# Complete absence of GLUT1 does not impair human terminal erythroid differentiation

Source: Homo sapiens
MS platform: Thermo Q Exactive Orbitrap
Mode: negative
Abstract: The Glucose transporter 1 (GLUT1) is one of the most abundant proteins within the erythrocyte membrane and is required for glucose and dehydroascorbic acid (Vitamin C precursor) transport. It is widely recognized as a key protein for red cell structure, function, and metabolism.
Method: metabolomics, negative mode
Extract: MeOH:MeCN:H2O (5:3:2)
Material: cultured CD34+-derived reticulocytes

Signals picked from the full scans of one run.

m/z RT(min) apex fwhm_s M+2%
410.8706 0.91 3.1e3 7 -
252.8956 0.91 3.0e3 10 -
384.8102 0.91 3.0e3 23 -
280.8431 0.91 2.8e3 18 -
527.9702 0.91 2.7e3 21 -
364.9068 0.91 2.6e3 10 -
196.8993 0.92 9.8e3 22 -
370.8779 0.92 4.5e3 18 -
198.8965 0.92 4.0e3 20 -
127.0135 0.92 2.9e3 8 -
225.1104 0.92 2.0e3 10 -
246.8977 0.93 3.3e3 18 -
344.8749 0.93 3.2e3 14 -
212.8735 0.93 3.1e3 21 -
432.8154 0.93 2.4e3 24 -
123.0074 0.93 2.0e3 4 -
190.9541 0.94 4.5e4 21 -
100.9631 0.94 1.8e4 21 -
159.8928 0.94 1.1e4 52 -
156.8937 0.94 9.9e3 50 -
222.9024 0.94 9.1e3 18 -
256.9266 0.94 8.3e3 17 -
99.9242 0.94 5.7e3 23 -
230.9471 0.94 5.5e3 16 -
171.0265 0.94 4.3e3 20 -
87.0436 0.94 3.7e3 2 -
168.9720 0.94 3.3e3 10 -
368.9193 0.94 2.3e3 2 -
100.9841 0.95 1.0e4 28 -
118.9503 0.95 7.2e3 17 -
122.0233 0.95 6.0e3 53 -
219.0770 0.95 5.1e3 8 -
123.9792 0.95 4.3e3 17 -
184.9150 0.95 3.8e3 19 -
144.9742 0.95 3.6e3 6 -
264.8690 0.95 3.1e3 10 -
304.8485 0.95 2.6e3 19 -
116.9194 0.95 2.6e3 6 -
196.8684 0.95 2.2e3 5 -
92.0239 0.95 1.9e3 5 -
130.0496 0.95 1.8e3 4 -
288.8747 0.96 8.7e3 21 -
150.9613 0.96 4.9e3 14 -
203.0320 0.96 2.7e3 3 -
113.0342 0.96 2.3e3 5 -
162.8924 0.96 1.5e4 51 -
189.0161 0.96 9.3e3 8 -
288.9320 0.96 8.8e3 22 -
134.9718 0.96 6.3e3 10 -
166.9354 0.96 6.3e3 26 -
144.1099 0.96 4.3e3 7 -
394.8388 0.96 3.7e3 14 -
368.8362 0.96 3.3e3 21 -
478.8578 0.96 2.5e3 5 -
270.9749 0.96 2.3e3 5 -
256.8558 0.96 1.9e3 5 -
360.8490 0.97 3.0e3 10 -
384.8675 0.97 2.3e3 4 -
386.8258 0.97 2.1e3 8 -
382.8178 0.97 2.0e3 5 -
220.9131 0.97 1.8e3 4 -
276.8535 0.97 1.7e3 4 -
222.8714 0.98 3.8e3 30 -
174.8863 0.98 2.2e3 8 -
370.8519 0.98 1.9e3 4 -
134.9422 0.99 3.0e3 15 -
296.9192 1.00 4.1e3 17 -
400.8416 1.00 2.7e3 5 -
96.9754 1.00 2.1e3 4 -
152.9381 1.01 5.4e3 22 -
284.8982 1.01 2.7e3 12 -
154.9351 1.01 1.9e3 4 -
190.0362 1.02 6.2e3 11 -
161.8930 1.02 6.1e3 48 -
129.0156 1.02 5.0e3 24 -
342.8830 1.02 3.9e3 19 -
318.8383 1.02 3.6e3 21 -
116.9581 1.02 7.4e3 24 -
144.9739 1.02 3.3e3 5 -
408.8544 1.02 3.1e3 15 -
135.9196 1.02 2.8e3 16 -
176.9350 1.02 2.6e3 31 -
184.9847 1.02 2.2e3 12 -
394.8962 1.02 2.1e3 11 -
219.9528 1.02 2.0e3 3 -
129.0179 1.02 2.0e3 3 -
122.9662 1.03 5.1e3 37 -
256.9591 1.04 4.9e3 15 -
342.8254 1.04 3.3e3 16 -
302.9476 1.04 2.4e3 23 -
182.9878 1.04 2.0e3 3 -
280.9206 1.04 1.5e3 10 -
114.9326 1.05 1.5e4 29 -
134.9717 1.05 6.5e3 4 -
310.8778 1.05 5.3e3 28 -
118.9255 1.05 5.1e3 19 -
304.9063 1.05 4.9e3 21 -
198.0401 1.05 4.9e3 5 -
90.9343 1.05 4.6e3 8 -
350.8702 1.05 4.1e3 25 -
392.8805 1.05 3.1e3 21 -
410.8703 1.05 2.3e3 6 -
92.9998 1.05 2.2e3 15 -
125.0343 1.05 2.0e3 17 -
149.0596 1.05 1.5e3 5 -
178.9330 1.06 1.3e4 33 -
366.8439 1.06 3.8e3 24 -
320.9132 1.06 2.3e3 13 -
310.9351 1.06 2.3e3 12 -
194.8761 1.06 2.2e3 4 -
270.9748 1.06 2.1e3 2 -
197.0036 1.06 2.1e3 9 -
123.0550 1.06 2.0e3 6 -
133.0129 1.07 1.8e3 5 -
382.8180 1.07 1.7e3 8 -
134.9243 1.08 5.2e3 17 -
160.9483 1.08 4.4e3 17 -
260.8487 1.08 3.0e3 30 -
172.9280 1.08 2.8e3 27 -
159.0652 1.08 2.4e3 6 -
158.0892 1.08 2.2e3 7 -
132.0289 1.08 2.2e3 4 -
222.8849 1.08 1.6e3 3 -
147.0188 1.08 1.3e3 4 -
188.9384 1.08 6.8e3 34 -
158.8920 1.08 6.3e3 50 -
200.9232 1.08 3.4e3 32 -
184.9492 1.08 2.8e3 25 -
244.8746 1.08 2.4e3 26 -
158.9690 1.08 2.2e3 20 -
408.8288 1.08 1.9e3 4 -
238.8843 1.08 1.8e3 3 -
95.9842 1.08 1.7e3 5 -
160.8916 1.09 9.7e3 52 -
232.0588 1.09 3.3e3 9 -
161.0346 1.09 2.2e3 11 -
238.9005 1.09 2.1e3 11 -
282.9360 1.09 1.8e3 6 -
162.9590 1.10 2.0e4 42 -
220.8867 1.10 9.6e3 25 -
138.9402 1.10 4.1e3 22 -
200.9539 1.10 2.9e3 24 -
334.8967 1.10 2.8e3 32 -
72.9681 1.10 2.3e3 38 -
198.9703 1.10 2.1e3 10 -
167.0191 1.10 2.0e3 11 -
96.9760 1.10 1.9e3 13 -
344.8410 1.10 1.7e3 5 -
164.0706 1.11 2.1e4 13 -
204.9699 1.11 1.5e4 34 -
220.9441 1.11 9.8e3 36 -
228.9314 1.11 9.3e3 40 -
260.8796 1.11 7.2e3 30 -
134.9717 1.11 7.0e3 3 -
286.9164 1.11 6.5e3 24 -
326.8514 1.11 4.8e3 14 -
286.9737 1.11 2.3e3 21 -
294.9041 1.11 2.0e3 8 -
164.9771 1.11 2.0e3 14 -
164.9629 1.11 1.8e3 5 -
597.0984 1.11 1.7e3 2 -
154.9951 1.11 1.5e3 4 -
162.9670 1.12 1.9e4 41 -
270.9425 1.12 5.0e3 16 -
302.8902 1.12 4.5e3 25 -
180.9511 1.12 3.3e3 23 -
236.9180 1.12 3.1e3 4 -
236.8609 1.12 2.9e3 10 -
237.8708 1.12 2.9e3 13 -
214.9390 1.12 2.6e3 25 -
384.8677 1.12 2.2e3 8 -
168.9884 1.12 2.0e3 14 -
228.2047 1.12 1.9e3 3 -
240.9075 1.12 1.9e3 4 -
131.0336 1.12 1.9e3 12 -
377.0038 1.12 1.2e3 5 -
204.9126 1.13 1.6e4 32 -
244.9055 1.13 1.3e4 32 -
195.9050 1.13 5.1e3 43 -
326.9090 1.13 4.7e3 20 -
304.8617 1.13 2.2e3 9 -
286.8905 1.13 2.1e3 9 -
266.9412 1.13 1.5e3 6 -
268.9243 1.14 3.2e3 23 -
192.9106 1.14 2.5e3 11 -
324.8896 1.14 2.5e3 5 -
174.9461 1.14 2.3e3 33 -
154.9352 1.14 1.9e3 5 -
261.0255 1.14 2.3e3 12 -
162.9388 1.14 1.6e3 5 -
192.9574 1.15 2.2e3 37 -
176.9693 1.15 1.4e3 3 -
220.9131 1.16 3.4e3 31 -
130.0497 1.16 1.6e3 5 -
360.8494 1.16 1.4e3 7 -
132.9804 1.17 5.7e3 9 -
184.9151 1.17 2.2e3 17 -
212.9781 1.17 1.4e3 6 -
165.0740 1.18 2.6e3 9 -
156.9537 1.18 2.2e3 11 -
